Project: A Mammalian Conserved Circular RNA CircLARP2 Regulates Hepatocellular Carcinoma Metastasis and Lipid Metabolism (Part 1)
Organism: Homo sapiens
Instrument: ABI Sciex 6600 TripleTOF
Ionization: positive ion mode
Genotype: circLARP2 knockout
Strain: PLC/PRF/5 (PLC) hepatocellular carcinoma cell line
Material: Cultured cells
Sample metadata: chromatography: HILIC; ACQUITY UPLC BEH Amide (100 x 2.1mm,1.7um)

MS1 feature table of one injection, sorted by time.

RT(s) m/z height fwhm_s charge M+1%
983 543.4914 3.0e6 5 - -
983 611.5541 3.0e6 5 1 47
983 968.7681 2.8e6 5 1 81
983 299.2726 2.8e6 6 - -
983 407.3661 2.7e6 6 - -
983 1495.0348 2.7e6 19 - -
983 299.1635 2.7e6 6 - -
983 339.3039 2.6e6 5 - -
983 537.3910 2.6e6 6 - -
983 478.4481 2.6e6 5 - -
983 269.2106 2.1e6 206 - -
983 653.6009 2.1e6 4 - -
983 303.1583 2.0e6 6 - -
983 469.3306 1.8e6 4 - -
983 461.4135 1.6e6 3 - -
983 455.3148 1.2e7 6 1 31
983 589.4242 5.1e6 5 1 44
983 327.3041 4.9e6 6 - -
983 617.4550 4.6e6 5 - -
983 413.2674 3.5e6 5 - -
983 631.4703 3.5e6 6 1 58
983 531.4912 3.4e6 6 - -
983 353.3195 2.8e6 5 - -
983 793.6116 2.7e6 6 1 80
983 427.2833 2.6e6 6 - -
983 209.0803 2.6e6 4 - -
983 964.8093 2.4e6 7 1 90
983 599.5543 2.3e6 5 - -
983 271.2413 2.3e6 6 - -
983 821.6429 2.2e6 5 - -
983 203.1060 2.1e6 3 - -
983 1744.4037 2.1e6 4 - -
983 517.4761 2.0e6 5 - -
983 305.1741 1.9e6 5 - -
983 750.7315 1.9e6 6 - -
983 277.1428 1.6e6 5 - -
984 603.4396 2.6e7 6 1 45
984 713.5489 2.4e7 6 1 57
984 467.3148 2.3e7 5 1 31
984 645.4864 2.0e7 5 1 41
984 739.5641 1.8e7 5 1 55
984 399.2522 1.5e7 6 1 29
984 509.3618 1.4e7 6 1 40
984 237.1116 1.3e7 6 1 14
984 523.3774 1.1e7 6 1 47
984 331.1898 9.7e6 6 1 25
984 613.5696 9.6e6 6 1 45
984 901.6455 9.1e6 6 1 63
984 667.6166 8.3e6 6 1 69
984 373.2365 7.9e6 6 1 27
984 922.7652 7.0e6 6 1 72
984 795.6268 6.6e6 6 1 68
984 685.5176 5.9e6 5 1 47
984 231.1010 5.1e6 6 - -
984 699.5337 5.0e6 5 1 45
984 463.4293 4.8e6 6 1 38
984 481.3305 4.4e6 6 - -
984 563.4083 4.1e6 6 1 57
984 381.2417 3.7e6 5 - -
984 275.1269 3.7e6 5 - -
984 449.4134 3.5e6 5 - -
984 259.2414 3.3e6 5 - -
984 679.6163 3.3e6 6 1 55
984 367.3350 3.2e6 6 - -
984 203.1790 3.0e6 6 - -
984 453.2990 2.9e6 5 - -
984 221.1166 2.9e6 6 - -
984 273.2570 2.9e6 5 - -
984 906.7318 2.8e6 3 - -
984 205.0855 2.7e6 6 - -
984 257.2257 2.6e6 5 - -
984 423.2884 2.5e6 6 - -
984 223.0959 2.5e6 5 - -
984 231.2100 2.5e6 6 - -
984 211.0959 2.4e6 6 - -
984 423.3976 2.4e6 5 - -
984 482.3336 2.3e6 5 - -
984 367.2262 2.2e6 5 - -
984 849.6743 2.2e6 6 - -
984 221.0803 2.1e6 4 - -
984 491.4604 2.1e6 3 - -
984 799.6366 2.1e6 6 1 80
984 313.1791 2.1e6 6 - -
984 489.4450 1.8e6 5 - -
984 393.3503 1.7e6 6 - -
984 205.1946 1.6e6 5 - -
985 1202.3324 2.5e7 5 - -
985 535.3773 2.5e7 6 1 36
985 671.5022 2.4e7 6 1 60
985 727.5644 1.6e7 6 1 48
985 659.5022 1.4e7 5 1 47
985 441.2992 1.4e7 5 - -
985 548.4745 1.3e7 12 - -
985 845.6789 1.3e7 6 1 66
985 807.6266 7.9e6 6 1 59
985 251.1273 7.0e6 6 1 16
985 592.4427 6.1e6 6 1 22
985 477.4448 6.0e6 5 - -
985 387.2522 5.6e6 6 1 34
985 395.3665 5.5e6 6 - -
